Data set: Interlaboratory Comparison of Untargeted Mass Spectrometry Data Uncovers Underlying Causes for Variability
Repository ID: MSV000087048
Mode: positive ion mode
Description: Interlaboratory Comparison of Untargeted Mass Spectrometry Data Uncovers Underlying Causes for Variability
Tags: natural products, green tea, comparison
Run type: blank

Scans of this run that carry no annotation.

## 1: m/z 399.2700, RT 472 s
	57.069[50]
	83.086[122]
	101.097[220]
	143.011[113]
	199.073[999]
	200.078[94]
	299.163[559]
	300.165[71]
	357.146[136]
	358.151[68]

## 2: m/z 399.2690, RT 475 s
	83.085[153]
	101.097[263]
	129.055[58]
	143.014[126]
	199.074[999]
	283.274[64]
	299.163[460]
	300.162[58]
	357.145[636]
	358.150[337]

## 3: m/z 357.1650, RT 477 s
	91.055[620]
	234.865[589]
	234.877[402]
	234.907[999]
	236.858[329]
	257.083[341]
	276.901[337]
	277.904[313]
	317.206[318]
	319.155[809]

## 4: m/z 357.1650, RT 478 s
	91.056[228]
	118.913[101]
	218.935[71]
	234.906[164]
	236.865[125]
	260.904[73]
	275.898[63]
	276.864[89]
	277.889[74]
	319.153[999]

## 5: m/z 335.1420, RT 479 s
	91.055[36]
	234.871[286]
	236.866[89]
	252.881[999]
	253.874[29]
	254.875[334]
	256.876[45]
	279.068[33]
	297.845[20]
	303.307[20]

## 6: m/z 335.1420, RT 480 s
	234.870[194]
	236.866[84]
	252.881[999]
	253.881[30]
	254.877[410]
	256.873[54]

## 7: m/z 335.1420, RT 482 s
	142.944[25]
	154.906[38]
	234.870[281]
	236.866[70]
	252.881[999]
	254.876[438]
	256.872[54]

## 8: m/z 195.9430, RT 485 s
	74.099[126]
	74.937[71]
	91.055[71]
	98.983[224]
	111.087[82]
	115.966[478]
	117.958[135]
	138.067[999]
	179.058[58]
	180.896[230]

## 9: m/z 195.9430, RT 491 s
	91.054[96]
	98.986[233]
	100.077[82]
	110.068[74]
	115.965[353]
	117.962[143]
	138.067[999]
	139.068[129]
	155.086[58]
	182.112[64]

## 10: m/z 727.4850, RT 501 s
	727.353[5]
	727.460[999]

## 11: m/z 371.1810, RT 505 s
	73.049[315]
	129.055[264]
	136.932[197]
	234.908[846]
	267.001[922]
	268.263[630]
	283.264[392]
	325.328[209]
	355.071[999]
	356.073[359]

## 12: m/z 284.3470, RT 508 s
	95.088[871]
	201.920[981]
	248.243[999]

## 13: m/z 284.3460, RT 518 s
	95.087[999]

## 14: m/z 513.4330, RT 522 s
	139.074[831]
	416.865[999]

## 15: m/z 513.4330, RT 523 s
	351.128[999]

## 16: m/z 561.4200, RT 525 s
	383.115[44]
	401.135[51]
	481.095[999]
	482.097[271]
	483.093[309]
	522.131[61]

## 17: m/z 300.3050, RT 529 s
	62.060[999]
	81.070[115]
	83.089[68]
	95.086[117]
	120.967[115]
	212.237[141]
	239.238[81]
	282.279[228]
	283.265[862]
	284.266[204]

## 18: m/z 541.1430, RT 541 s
	129.056[754]
	133.099[999]
	284.052[671]
	300.283[625]
	379.155[587]
	399.338[496]
	507.104[625]
	513.204[587]
	525.385[763]
	525.485[717]

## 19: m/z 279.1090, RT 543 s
	95.088[277]
	98.985[379]
	156.900[266]
	177.925[377]
	179.916[258]
	180.901[336]
	195.931[999]
	197.926[907]
	201.041[389]
	201.053[243]

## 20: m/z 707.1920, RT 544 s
	120.968[999]
	218.939[564]
	366.803[389]
	371.163[358]
	537.510[354]
	590.077[323]
	610.403[272]
	654.401[288]
	663.461[462]
	705.497[658]

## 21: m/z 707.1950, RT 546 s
	120.968[999]
	214.120[315]
	218.949[281]
	328.852[291]
	372.166[736]
	553.885[329]
	602.180[267]
	693.017[332]
	699.897[342]
	705.504[428]

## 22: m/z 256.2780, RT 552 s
	58.066[207]
	83.084[174]
	88.077[999]
	102.094[542]
	136.933[343]
	240.270[160]

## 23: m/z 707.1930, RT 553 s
	120.967[999]
	218.944[896]
	669.463[718]
	705.514[668]

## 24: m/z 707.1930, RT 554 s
	663.461[793]
	705.521[999]

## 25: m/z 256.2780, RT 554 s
	71.085[268]
	88.075[525]
	102.094[999]
	111.080[303]
	123.011[281]
	136.929[900]
	187.112[244]
	214.218[352]
	239.172[439]
	240.266[399]

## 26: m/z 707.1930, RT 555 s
	706.404[7]
	706.507[28]
	706.542[6]
	707.080[7]
	707.168[999]
	707.273[6]
	707.329[8]
	707.395[15]
	707.429[6]
	707.492[92]

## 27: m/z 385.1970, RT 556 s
	95.085[311]
	137.133[325]
	281.051[452]
	295.234[351]
	324.329[332]
	338.913[355]
	341.297[438]
	366.333[299]
	367.342[384]
	368.386[999]

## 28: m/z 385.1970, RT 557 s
	109.101[280]
	281.053[414]
	324.336[174]
	326.968[487]
	327.967[186]
	348.326[308]
	349.329[218]
	366.337[999]
	367.338[341]
	368.386[288]

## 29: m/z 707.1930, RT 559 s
	706.510[15]
	707.169[999]
	707.407[5]
	707.495[54]

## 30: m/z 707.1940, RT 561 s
	706.492[7]
	706.530[6]
	707.169[999]
	707.255[7]
	707.389[8]
	707.493[34]

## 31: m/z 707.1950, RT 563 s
	706.497[10]
	706.535[6]
	707.073[6]
	707.169[999]
	707.248[7]
	707.396[38]
	707.497[31]

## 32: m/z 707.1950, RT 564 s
	706.521[7]
	707.169[999]
	707.246[9]
	707.397[93]
	707.468[13]
	707.505[23]

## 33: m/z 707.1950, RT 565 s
	706.517[13]
	707.092[6]
	707.169[999]
	707.251[14]
	707.303[5]
	707.396[341]
	707.491[38]

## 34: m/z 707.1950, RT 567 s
	706.517[17]
	707.169[999]
	707.259[6]
	707.305[5]
	707.397[481]
	707.487[42]

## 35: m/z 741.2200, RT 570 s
	147.066[167]
	221.085[146]
	281.051[999]
	282.052[294]
	283.049[155]
	341.019[326]
	355.070[223]
	415.038[220]
	429.089[261]
	503.110[220]

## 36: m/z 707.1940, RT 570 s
	371.165[505]
	385.180[490]
	663.454[853]
	669.472[999]
	705.521[804]

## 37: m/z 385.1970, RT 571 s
	101.060[408]
	149.024[489]
	152.111[411]
	223.066[566]
	246.225[317]
	281.057[483]
	324.321[323]
	325.330[520]
	326.969[999]
	368.389[423]

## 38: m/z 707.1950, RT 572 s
	120.968[402]
	385.175[591]
	392.316[277]
	552.422[244]
	607.404[558]
	608.396[362]
	625.023[231]
	663.446[541]
	669.460[999]
	705.504[463]

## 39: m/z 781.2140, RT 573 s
	184.073[544]
	297.083[298]
	341.018[213]
	355.079[331]
	371.101[333]
	372.101[243]
	385.186[226]
	457.273[330]
	685.418[999]
	779.584[273]

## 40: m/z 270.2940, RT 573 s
	57.069[38]
	71.086[156]
	102.092[35]
	158.155[999]
	159.157[95]
	228.230[54]

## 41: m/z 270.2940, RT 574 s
	57.070[42]
	71.086[144]
	158.155[999]
	159.158[140]

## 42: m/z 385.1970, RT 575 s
	223.062[740]
	247.242[999]
	281.052[509]
	301.193[479]
	324.328[593]
	343.137[585]
	367.346[450]
	368.376[666]
	368.395[638]
	370.923[476]

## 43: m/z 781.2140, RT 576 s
	184.075[552]
	489.165[641]
	685.409[999]

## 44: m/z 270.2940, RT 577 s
	57.072[51]
	71.086[159]
	116.109[29]
	149.132[38]
	158.155[999]
	159.159[131]
	228.229[56]
	230.247[32]
	254.246[28]
	255.235[34]

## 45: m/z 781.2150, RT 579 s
	184.076[999]

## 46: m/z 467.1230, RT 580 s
	385.179[999]
	386.181[216]
	387.174[112]
	425.322[100]
	427.251[57]

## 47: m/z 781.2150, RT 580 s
	781.187[999]
	781.267[10]
	781.525[16]

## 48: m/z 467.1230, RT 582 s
	385.179[999]
	386.181[196]
	387.176[66]
	427.245[74]
	429.259[120]

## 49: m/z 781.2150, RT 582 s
	781.187[999]
	781.271[12]
	781.520[15]

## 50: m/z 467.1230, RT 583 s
	385.178[999]
	386.182[257]
	387.180[81]
	425.322[99]
	429.265[91]

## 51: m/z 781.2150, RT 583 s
	780.577[5]
	781.111[10]
	781.188[999]
	781.272[18]
	781.532[14]

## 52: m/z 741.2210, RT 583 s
	147.067[130]
	221.085[192]
	281.052[999]
	282.052[286]
	283.050[157]
	341.018[312]
	355.071[181]
	415.037[204]
	429.089[238]
	503.108[204]

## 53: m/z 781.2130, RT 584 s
	781.099[6]
	781.186[999]
	781.267[18]
	781.506[7]

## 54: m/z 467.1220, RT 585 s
	385.178[999]
	386.182[255]
	425.324[102]

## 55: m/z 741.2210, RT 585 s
	147.066[163]
	221.085[189]
	281.051[999]
	282.052[256]
	283.049[139]
	341.018[309]
	355.070[193]
	415.036[227]
	429.088[242]
	503.107[205]

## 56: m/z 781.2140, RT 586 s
	781.186[999]
	781.270[20]
	781.532[11]

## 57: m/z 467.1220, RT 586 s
	385.179[999]
	386.180[240]

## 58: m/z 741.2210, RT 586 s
	147.067[159]
	221.085[192]
	281.052[999]
	282.052[283]
	283.049[155]
	341.018[330]
	355.070[209]
	415.036[236]
	429.089[284]
	503.107[235]

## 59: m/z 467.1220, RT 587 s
	385.179[999]
	386.181[268]
	387.175[107]

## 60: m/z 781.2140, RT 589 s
	781.187[999]
	781.273[17]
	781.527[11]
